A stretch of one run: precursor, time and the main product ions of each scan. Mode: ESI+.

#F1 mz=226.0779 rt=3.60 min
121.0481(511)
153.0607(391)
156.0693(601)
174.9808(316)
179.0601(6616)
180.0675(9999)
181.0720(767)
182.0750(421)
184.0673(376)
197.0745(616)
206.0430(436)
207.0547(1188)
208.0623(376)
212.0677(496)

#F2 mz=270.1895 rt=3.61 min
84.0834(875)
146.0507(675)
152.0424(550)
158.0664(775)
159.0686(3325)
159.9391(600)
170.0913(1075)
172.0742(1700)
178.0549(1250)
179.0593(2475)
184.0754(6825)
185.0751(1400)
186.0923(775)
187.0978(550)
197.0978(625)
198.0924(1675)
199.0535(700)
201.0821(650)
206.0476(2025)
207.0593(2350)
208.0747(675)
211.1015(700)
225.0627(1324)
226.0647(650)
257.0886(675)
268.1722(575)
270.1891(9999)

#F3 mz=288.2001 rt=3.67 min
146.0584(922)
147.0719(802)
158.0608(990)
159.0679(6108)
160.0732(631)
162.0528(444)
163.0533(444)
172.0748(1911)
173.0859(802)
174.0546(512)
175.0591(3054)
182.0922(444)
184.0738(2167)
186.0863(1041)
188.0698(580)
197.0826(512)
198.0913(2184)
199.1075(734)
210.9163(580)
212.0989(563)
214.1222(444)
240.1357(461)
270.1855(3225)
270.3164(461)
271.1931(444)
272.1632(580)
286.1803(6943)
288.1967(9999)

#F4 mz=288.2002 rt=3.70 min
145.0540(989)
146.0568(2381)
147.0609(1795)
158.0587(2088)
159.0677(9999)
160.0729(2637)
161.0852(1392)
162.0575(5973)
172.0735(5240)
173.0818(952)
174.0454(1172)
175.0627(5788)
176.0704(1355)
177.0774(1172)
180.0757(1026)
183.0943(1099)
184.0748(4321)
185.0723(1209)
186.0803(3150)
188.0721(2968)
198.0927(6079)
202.0785(1758)
222.1799(1355)
226.1213(2746)
240.1370(1649)
269.1636(1136)
270.1866(8791)
286.1813(9012)

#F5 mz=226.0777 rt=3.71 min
129.0583(590)
141.1086(354)
153.0573(421)
170.0656(1012)
179.0597(7353)
180.0689(9999)
181.0700(1349)
182.0742(590)
183.0561(691)
184.0604(1231)
185.0672(438)
207.0548(1653)
208.0614(1063)
212.0553(1922)
213.0723(725)

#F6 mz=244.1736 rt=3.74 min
94.9882(194)
130.0596(254)
145.0478(182)
147.0651(170)
158.0632(224)
159.0683(6088)
160.0734(654)
168.0815(182)
172.0775(1872)
173.0872(388)
175.0601(333)
184.0749(1055)
185.0812(479)
186.0805(176)
188.0662(200)
198.0891(364)
200.1154(133)
227.0138(212)
227.0906(127)
242.1525(927)
244.1696(9999)

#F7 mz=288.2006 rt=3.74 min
84.9679(879)
92.0298(956)
107.0918(905)
145.0505(1008)
159.0671(6489)
160.0729(1834)
162.0609(1060)
163.0572(801)
172.0765(5891)
174.0539(1964)
175.0622(1163)
176.0628(852)
183.0648(1292)
184.0754(3849)
185.0776(2068)
188.0714(852)
198.0937(2713)
199.0903(2818)
200.1021(1731)
212.1046(1964)
216.1195(1085)
228.1485(879)
241.1335(801)
258.2030(1008)
270.1847(9020)
271.1940(3463)
284.2403(1215)
286.1797(9999)

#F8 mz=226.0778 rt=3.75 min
128.0466(386)
140.0507(519)
153.0574(1052)
179.0609(3022)
180.0669(9999)
181.0695(1957)
182.0795(319)
184.0598(413)
196.0693(346)
207.0562(413)
208.0626(453)
209.0774(280)
212.0590(879)
213.0501(346)

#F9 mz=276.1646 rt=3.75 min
120.0470(714)
146.0603(1496)
158.0659(714)
159.0692(782)
160.0707(1293)
162.0562(1394)
172.0778(1394)
173.9349(442)
175.0639(9999)
179.0423(1088)
186.0871(748)
188.0638(952)
189.0770(646)
191.0632(884)
202.0854(1700)
203.0889(714)
204.0662(1055)
226.0831(1394)
228.1389(714)
230.1168(952)
273.2052(1462)
274.1785(6767)

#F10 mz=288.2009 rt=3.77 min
136.0816(217)
144.0469(217)
145.0585(298)
146.0611(332)
158.0622(536)
159.0676(5082)
160.0761(1478)
172.0758(2251)
175.0680(305)
183.0653(515)
184.0816(691)
185.0815(441)
188.0667(312)
189.0788(359)
197.0797(427)
198.0890(1146)
199.0983(427)
200.1058(231)
201.0729(258)
202.0865(251)
203.1481(258)
212.1027(237)
240.1354(264)
257.1599(217)
270.1867(9999)
271.1925(1986)
272.1841(380)
286.1792(2346)

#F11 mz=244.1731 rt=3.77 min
92.0667(179)
117.0561(134)
127.0536(140)
130.0657(448)
145.0536(185)
146.0659(151)
158.0562(358)
159.0680(4021)
160.0824(711)
167.0704(202)
168.0770(185)
169.0841(146)
170.0496(168)
172.0769(2351)
173.0818(302)
175.0584(560)
176.0754(157)
184.0748(1573)
185.0779(246)
186.0852(246)
188.0720(174)
198.0882(291)
199.1119(185)
200.0772(134)
201.0945(185)
227.0240(174)
242.1547(762)
244.1704(9999)

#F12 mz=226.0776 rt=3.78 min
95.0506(400)
107.0525(360)
152.0501(481)
155.0515(334)
171.0568(627)
172.0921(414)
179.0608(4472)
180.0692(9999)
181.0745(2296)
184.0758(467)
207.0567(1028)
212.0540(1628)
213.0600(334)

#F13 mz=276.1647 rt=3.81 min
81.0715(591)
146.0196(675)
159.0674(1603)
160.0430(570)
162.0578(443)
172.0786(823)
173.0759(675)
175.0627(9999)
176.0742(1477)
177.0778(907)
178.0566(717)
186.0961(570)
188.0697(1118)
191.0503(527)
202.0898(1097)
230.1075(527)
236.9945(527)
256.1793(464)
273.2124(1076)
274.1803(4873)
276.1633(3249)

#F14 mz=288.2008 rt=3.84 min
116.0487(502)
132.0446(608)
146.0611(581)
158.0616(581)
159.0693(7333)
160.0721(1968)
162.0549(1611)
172.0775(1559)
174.0574(608)
175.0626(2232)
176.0687(1070)
182.0918(449)
183.0732(2140)
184.0758(3659)
185.0789(951)
186.0678(1241)
188.0657(793)
189.0876(462)
196.0785(568)
198.0919(5361)
199.0970(832)
201.0880(648)
211.0951(766)
257.9576(462)
270.1908(1282)
271.1912(660)
286.1794(5668)
288.1968(9999)

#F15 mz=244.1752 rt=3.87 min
120.0449(207)
130.0673(292)
145.0536(245)
158.0616(293)
159.0685(9999)
160.0724(1418)
172.0759(3031)
173.0824(1086)
174.0886(205)
184.0759(596)
185.0816(221)
186.0905(261)
242.1527(552)

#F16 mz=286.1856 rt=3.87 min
103.0544(673)
104.0533(637)
144.0422(1522)
146.0581(920)
147.0613(549)
154.0688(584)
158.0612(1168)
159.0668(3593)
160.0664(1805)
162.0552(1487)
172.0836(1327)
175.0618(2442)
183.0741(973)
184.0722(4052)
185.0786(2265)
186.0825(903)
188.0740(1062)
196.0697(1239)
198.0910(2212)
199.1015(867)
200.0646(867)
201.0908(584)
202.0954(637)
212.0973(566)
226.1250(726)
268.1703(885)
284.1961(796)
286.1813(9999)

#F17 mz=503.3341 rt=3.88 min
153.1366(206)
159.0614(213)
162.0539(206)
172.0820(452)
175.8585(206)
186.0910(206)
242.1545(385)
244.1700(9999)
245.1740(1156)
258.1783(399)
260.1649(3308)
261.1711(339)
311.2025(213)
420.3860(352)
430.4171(286)

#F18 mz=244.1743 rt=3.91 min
105.0766(118)
120.0471(112)
130.0610(329)
146.0601(175)
154.0687(115)
158.0633(179)
159.0699(5424)
160.0707(536)
161.0775(172)
172.0740(1187)
173.0858(654)
175.0563(128)
184.0743(207)
185.0807(335)
186.0563(555)
202.0797(204)
216.1412(115)
242.1530(188)
244.1705(9999)

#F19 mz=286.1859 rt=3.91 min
105.0308(508)
146.0612(1058)
154.0680(423)
158.0598(2595)
159.0687(6147)
160.0737(1213)
162.0529(1749)
171.0649(776)
172.0739(2044)
173.0860(1001)
175.0609(2341)
183.0689(1312)
184.0747(4033)
185.0867(1241)
186.0607(1086)
187.0887(423)
188.0676(1918)
196.0785(409)
198.0909(5258)
200.0837(395)
202.0909(423)
212.1048(1128)
213.1077(832)
228.1391(437)
238.1145(522)
240.1380(889)
270.1934(494)
286.1817(9999)

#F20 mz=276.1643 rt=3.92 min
90.0353(572)
146.0658(1202)
147.0676(2480)
159.0682(2080)
160.0676(630)
162.0578(649)
175.0632(9999)
176.0618(1069)
178.0461(897)
180.1492(458)
187.1061(611)
188.0746(2595)
191.0503(992)
192.0560(630)
200.0706(592)
202.0899(992)
213.9166(382)
214.1497(420)
215.1303(420)
216.1131(420)
228.0429(553)
230.1208(458)
258.1468(477)
273.2008(534)
274.1786(8969)

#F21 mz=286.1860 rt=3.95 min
146.0581(1460)
158.0578(2221)
159.0654(6098)
160.0747(2766)
162.0546(3115)
166.0747(719)
169.0782(784)
172.0712(2571)
173.0833(741)
175.0621(2744)
183.0642(2004)
184.0757(7275)
185.0810(5273)
186.0700(1067)
187.0914(697)
196.0670(937)
198.0901(6948)
200.1046(1918)
201.0726(719)
202.1027(719)
212.1014(850)
214.1199(1177)
226.1176(1133)
240.1388(1590)
254.1530(893)
268.1663(1263)
278.1906(784)
286.1828(9999)

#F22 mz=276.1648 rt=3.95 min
122.0669(495)
130.0671(515)
133.0499(1031)
146.0609(1031)
147.0690(763)
148.0723(1443)
159.0711(1402)
160.0733(701)
170.0826(598)
172.0719(887)
175.0637(9999)
176.0662(1155)
178.0407(453)
186.0798(680)
188.0715(1753)
189.0767(804)
191.0591(598)
199.0621(557)
202.0879(1608)
206.9724(721)
214.1217(639)
216.0944(433)
273.1943(1196)
274.1820(6513)
276.1629(4433)

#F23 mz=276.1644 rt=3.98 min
119.0757(706)
146.0608(360)
147.0671(1842)
148.0757(360)
158.0582(623)
159.0671(1731)
160.0700(609)
161.0938(457)
162.0576(1233)
172.0715(346)
175.0644(9765)
175.1388(568)
176.0688(2023)
177.0695(374)
178.0513(706)
186.1049(416)
188.0693(2008)
189.0756(762)
200.0688(374)
201.0819(443)
202.0865(1800)
217.1077(374)
230.1129(374)
257.1905(374)
259.1570(457)
273.2029(1621)
274.1817(9999)
276.1638(1828)

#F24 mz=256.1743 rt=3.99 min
93.0540(773)
130.0632(800)
144.0469(746)
146.0575(6210)
147.0691(693)
158.0582(720)
159.0640(4506)
168.0853(880)
172.0754(1306)
174.0564(3147)
175.0601(9999)
175.2252(1413)
176.0666(1333)
184.0768(2107)
186.0558(8212)
188.0712(800)
195.1159(800)
198.0879(853)
200.0661(2534)
201.0819(560)
202.0826(586)
206.0382(746)
210.9624(853)
214.1219(693)
221.0419(560)
221.2031(560)
243.0681(693)

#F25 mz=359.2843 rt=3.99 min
127.0535(992)
135.1167(645)
136.1113(720)
144.0469(546)
162.0580(471)
167.0703(745)
175.0649(1787)
181.8169(496)
188.0929(893)
244.1326(645)
260.1661(9999)
261.1742(2208)
262.1724(769)
283.1244(769)

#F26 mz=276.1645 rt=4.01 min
91.0543(283)
95.0505(304)
120.0472(346)
146.0620(1227)
147.0643(1543)
156.0452(336)
159.0687(2907)
160.0726(451)
162.0552(315)
163.0575(346)
172.0729(588)
173.0802(567)
174.0573(535)
175.0631(9999)
176.0657(954)
186.0885(965)
187.0925(420)
188.0771(1700)
189.0775(703)
202.0870(734)
203.0910(766)
204.0939(262)
216.1038(357)
231.1240(262)
258.1420(346)
262.0897(273)
273.2028(965)
274.1821(7753)

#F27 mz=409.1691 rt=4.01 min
251.1036(683)
362.1491(1335)
409.1636(9999)

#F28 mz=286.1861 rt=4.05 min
144.0424(706)
145.0508(463)
146.0633(864)
156.0808(581)
158.0604(1789)
159.0683(5234)
160.0721(1546)
162.0554(2009)
172.0749(3689)
174.0541(612)
175.0612(3132)
176.0707(1052)
183.0686(2119)
184.0772(7392)
185.0785(1947)
186.0860(1146)
187.0940(589)
188.0687(1382)
198.0922(3964)
199.0959(911)
200.0702(895)
203.0844(628)
211.0947(494)
212.1073(918)
226.1199(526)
240.1366(887)
284.2006(871)
286.1833(9999)

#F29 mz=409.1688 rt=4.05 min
159.0374(4923)
166.0338(3580)
176.0446(5967)
203.0208(6415)
205.1243(4177)
213.1251(5221)
244.1326(3580)
274.9788(4774)
289.1056(9999)
339.1393(3729)

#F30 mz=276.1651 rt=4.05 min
116.0827(386)
132.0491(374)
146.0602(2270)
147.0698(749)
158.0634(704)
159.0677(1885)
160.0703(669)
161.0857(363)
162.0616(341)
169.9747(374)
172.0692(817)
173.0773(431)
174.0712(329)
175.0637(9999)
176.0659(1033)
178.0492(454)
186.0918(545)
188.0701(1521)
189.0778(965)
197.0797(420)
198.9633(795)
202.0879(1623)
203.0857(1135)
256.1693(624)
259.1468(431)
273.2069(1305)
274.1821(8866)
276.1625(2077)

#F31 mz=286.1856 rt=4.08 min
144.0422(354)
145.0478(397)
146.0624(623)
156.0855(494)
158.0625(1363)
159.0686(6664)
160.0739(859)
162.0564(628)
170.0678(387)
172.0755(2008)
175.0608(1659)
176.0699(1106)
183.0650(800)
184.0754(2954)
185.0830(923)
186.0818(865)
188.0693(773)
198.0918(4951)
199.0941(1004)
201.0753(408)
202.0875(424)
212.1082(644)
214.1180(322)
227.1220(397)
240.1367(854)
270.1898(725)
284.1949(731)
286.1816(9999)

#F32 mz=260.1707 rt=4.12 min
146.0617(1193)
147.0671(1670)
148.0732(203)
175.0638(9999)
176.0664(1020)
186.0553(415)
188.0706(1546)
189.0760(655)
202.0872(206)
258.1747(322)

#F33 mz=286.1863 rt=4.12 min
130.0668(1579)
144.0422(758)
145.0538(812)
146.0595(1159)
147.0693(1068)
158.0580(2502)
159.0668(9087)
160.0728(1643)
162.0553(3898)
171.0666(1159)
172.0736(3305)
173.0825(1552)
174.0569(1351)
175.0603(4820)
176.0685(1616)
183.0674(2977)
184.0752(9999)
185.0795(2758)
186.0906(3589)
188.0714(2191)
198.0931(5571)
199.0973(2730)
202.0848(794)
212.1059(1233)
214.1215(1489)
226.1246(895)
270.1853(1579)
284.2017(1059)

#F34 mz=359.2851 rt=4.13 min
95.0505(663)
109.1000(520)
146.0611(627)
154.0609(394)
155.1309(466)
175.0651(1810)
176.0700(555)
188.0713(448)
205.1243(502)
258.1933(358)
260.1651(9999)
261.1757(1451)
281.1329(341)
301.0650(645)
340.2319(538)

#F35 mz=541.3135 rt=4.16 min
256.1595(393)
257.1705(580)
258.1937(393)
260.1689(600)
268.1723(518)
269.1544(538)
270.1861(3933)
271.1975(559)
272.2006(1470)
273.2115(456)
280.7380(414)
281.1654(393)
282.1457(9999)
283.1560(1284)
284.1964(580)
285.2417(476)
286.1814(2754)
307.2351(890)
333.9944(621)
433.9163(518)
443.1803(518)
467.1400(559)

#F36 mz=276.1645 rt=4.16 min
104.0535(313)
133.0502(292)
144.0506(302)
146.0612(1587)
147.0665(1372)
148.0663(335)
156.0853(292)
158.0985(367)
159.0670(2484)
160.0716(615)
162.0600(637)
173.0798(292)
175.0632(9999)
176.0700(1653)
178.0465(335)
185.0892(313)
186.0936(1134)
187.1031(410)
188.0703(1533)
188.8107(378)
189.0777(637)
198.0924(302)
200.1056(1112)
202.0876(1662)
257.1602(410)
273.2016(1457)
274.1834(9784)
276.1636(2355)

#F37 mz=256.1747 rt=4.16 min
118.0653(481)
130.0674(1122)
132.0376(657)
133.0576(513)
146.0595(1731)
147.0653(1459)
158.0584(737)
159.0706(3911)
160.0824(865)
161.0455(897)
167.9698(513)
168.0855(609)
169.0905(561)
170.0581(481)
172.0774(3349)
174.0546(801)
175.0647(9999)
183.0569(545)
184.0748(8300)
185.0815(1218)
186.0568(5258)
187.0630(529)
188.0684(1089)
199.0985(1315)
201.1364(529)
202.0867(1346)
204.0943(529)
214.0791(529)

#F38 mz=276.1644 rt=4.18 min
133.0512(382)
146.0601(1387)
147.0695(1549)
148.0708(382)
158.0613(583)
159.0691(2378)
160.0757(1034)
162.0575(568)
163.0661(348)
172.0754(1113)
173.0771(289)
174.0582(397)
175.0634(9999)
176.0645(691)
178.0527(500)
186.0894(735)
188.0731(2342)
189.0719(789)
191.0597(471)
200.1016(421)
202.0851(1637)
204.0862(274)
214.1317(265)
215.1199(245)
216.1043(392)
273.2068(1034)
274.1844(6845)
276.1618(2485)

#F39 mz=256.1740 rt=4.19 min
118.0723(837)
133.0503(558)
134.0521(512)
146.0573(2047)
147.0672(3859)
159.0688(9535)
160.0721(1047)
169.0870(628)
172.0755(5649)
173.0905(628)
175.0625(5253)
176.0704(1395)
179.0687(767)
180.0595(721)
182.1035(628)
184.0735(2929)
185.0851(790)
186.0570(9999)
187.0762(512)
188.0714(1116)
189.0736(698)
198.0963(558)
200.0709(1534)
201.0771(698)
212.0753(884)
214.0757(558)
228.1398(930)
231.2118(814)

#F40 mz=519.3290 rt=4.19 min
258.1830(1239)
260.1673(9999)
261.1685(1350)
380.8106(210)

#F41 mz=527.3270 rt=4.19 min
101.0586(516)
105.0703(688)
185.0893(315)
194.9294(330)
211.1258(587)
258.1817(1146)
270.1852(9999)
271.1907(960)
272.2001(2106)
357.1833(373)
381.2554(759)
423.3722(473)

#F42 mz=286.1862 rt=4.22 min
144.0452(416)
146.0639(422)
147.0711(485)
158.0607(1323)
159.0683(6586)
160.0752(1128)
162.0560(2008)
172.0766(2695)
173.0745(660)
174.0592(422)
175.0629(2514)
176.0673(527)
183.0655(1142)
184.0761(4311)
185.0801(1236)
186.0866(2661)
188.0704(1051)
197.0831(520)
198.0922(5273)
199.0941(943)
212.1074(667)
226.1186(555)
240.1428(492)
254.1562(583)
268.1771(370)
270.1918(468)
284.2022(911)
286.1822(9999)

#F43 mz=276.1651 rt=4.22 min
130.0663(363)
144.0470(248)
146.0598(1529)
147.0681(900)
148.0678(264)
158.0617(413)
159.0679(3527)
160.0716(593)
162.0536(773)
163.0566(329)
172.0749(1223)
173.0789(624)
174.0606(354)
175.0627(9999)
176.0668(1030)
178.0500(466)
186.0912(1185)
187.0966(230)
188.0692(1778)
189.0771(689)
202.0862(1424)
203.0883(270)
216.1053(239)
230.1163(431)
242.1480(298)
273.2052(767)
274.1821(8920)
276.1621(2986)

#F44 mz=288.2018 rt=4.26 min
144.0435(144)
146.0602(238)
147.0675(182)
156.0834(144)
158.0607(689)
159.0678(2756)
160.0741(569)
162.0544(632)
163.0558(126)
172.0767(1005)
173.0812(305)
174.0543(317)
175.0631(1141)
176.0668(320)
183.0673(509)
184.0758(1186)
185.0817(417)
188.0719(341)
198.0912(1073)
199.0949(248)
202.0907(142)
212.1064(268)
214.1244(154)
226.1262(187)
240.1398(198)
270.1845(189)
286.1817(2842)
288.1976(9999)

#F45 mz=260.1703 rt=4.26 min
92.0606(206)
133.0523(314)
134.0649(229)
146.0583(2436)
147.0660(1673)
148.0709(305)
156.0771(291)
159.0664(368)
162.0613(247)
163.0599(265)
174.0553(1157)
175.0625(9999)
176.0665(1687)
186.0557(6592)
187.0582(1799)
188.0705(2463)
189.0776(758)
200.0705(1108)
201.0801(637)
202.0878(534)
203.0890(274)
214.0901(211)
258.1502(3652)

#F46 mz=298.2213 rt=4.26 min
95.0860(384)
145.0432(411)
146.0660(384)
158.0583(604)
159.0662(3840)
160.0725(644)
161.0777(686)
162.0484(439)
172.0771(4458)
173.0843(1289)
174.0544(507)
175.0566(411)
176.1462(316)
179.0770(453)
183.0712(782)
184.0790(1537)
185.0781(384)
187.0628(302)
198.0115(425)
200.1069(466)
211.0804(411)
214.1594(343)
216.0572(576)
227.1201(535)
269.1228(590)
275.1057(549)
296.2009(754)
298.2186(9999)

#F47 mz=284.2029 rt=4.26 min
130.0687(854)
132.0478(530)
144.0461(760)
146.0569(1461)
158.0642(2290)
159.0667(4589)
160.0757(1196)
162.0542(2102)
172.0771(3393)
173.0839(735)
174.0593(1119)
175.0634(2170)
176.0712(1410)
183.0678(2881)
184.0764(7104)
185.0820(2888)
186.0586(3154)
188.0724(1094)
196.0778(1025)
198.0928(9999)
199.0943(1051)
200.0768(752)
202.0894(709)
212.1084(1700)
226.1235(1085)
240.1417(1179)
268.1658(1512)
284.2024(3127)

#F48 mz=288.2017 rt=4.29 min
130.0656(223)
146.0618(216)
147.0649(175)
158.0618(566)
159.0681(3549)
160.0721(541)
162.0558(1267)
172.0757(1359)
173.0822(256)
174.0560(225)
175.0620(1063)
176.0695(421)
183.0688(381)
184.0771(1745)
185.0832(517)
186.0884(906)
187.0901(153)
188.0725(417)
189.0777(125)
198.0932(1323)
199.0971(367)
202.0861(134)
212.1084(299)
226.1255(141)
240.1411(134)
268.1736(203)
286.1822(3217)
288.1981(9999)

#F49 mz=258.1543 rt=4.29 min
133.0556(221)
146.0609(1268)
147.0710(1290)
148.0754(345)
162.0581(200)
174.0551(1346)
175.0637(5820)
176.0674(917)
184.0758(232)
186.0563(9999)
187.0572(1128)
188.0694(1001)
189.0767(387)
200.0714(829)
201.0802(608)
202.0855(798)
214.0867(204)

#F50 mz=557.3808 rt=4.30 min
132.0814(898)
159.0696(482)
172.0755(643)
174.0544(496)
175.0566(442)
184.0758(335)
185.0804(496)
186.0854(871)
187.0890(322)
224.1041(348)
225.8538(375)
260.1696(818)
270.1868(9999)
271.1884(2467)
272.2026(8954)
273.2004(724)
274.1972(322)
284.2034(1474)
285.2058(362)
286.1819(9169)
287.1816(1220)
288.1968(3806)
289.2019(818)
292.1639(322)
297.2065(416)
312.3283(335)
357.1810(402)
500.2191(456)

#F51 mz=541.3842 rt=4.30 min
185.0836(598)
204.1760(245)
270.1865(9999)
271.1905(1903)
272.2017(8515)
273.2076(1163)
284.1981(218)
286.1846(1033)
287.1866(251)
330.9953(211)
341.8565(428)

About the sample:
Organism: Pseudomonas aeruginosa
Acquired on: microTOF LC
Sample: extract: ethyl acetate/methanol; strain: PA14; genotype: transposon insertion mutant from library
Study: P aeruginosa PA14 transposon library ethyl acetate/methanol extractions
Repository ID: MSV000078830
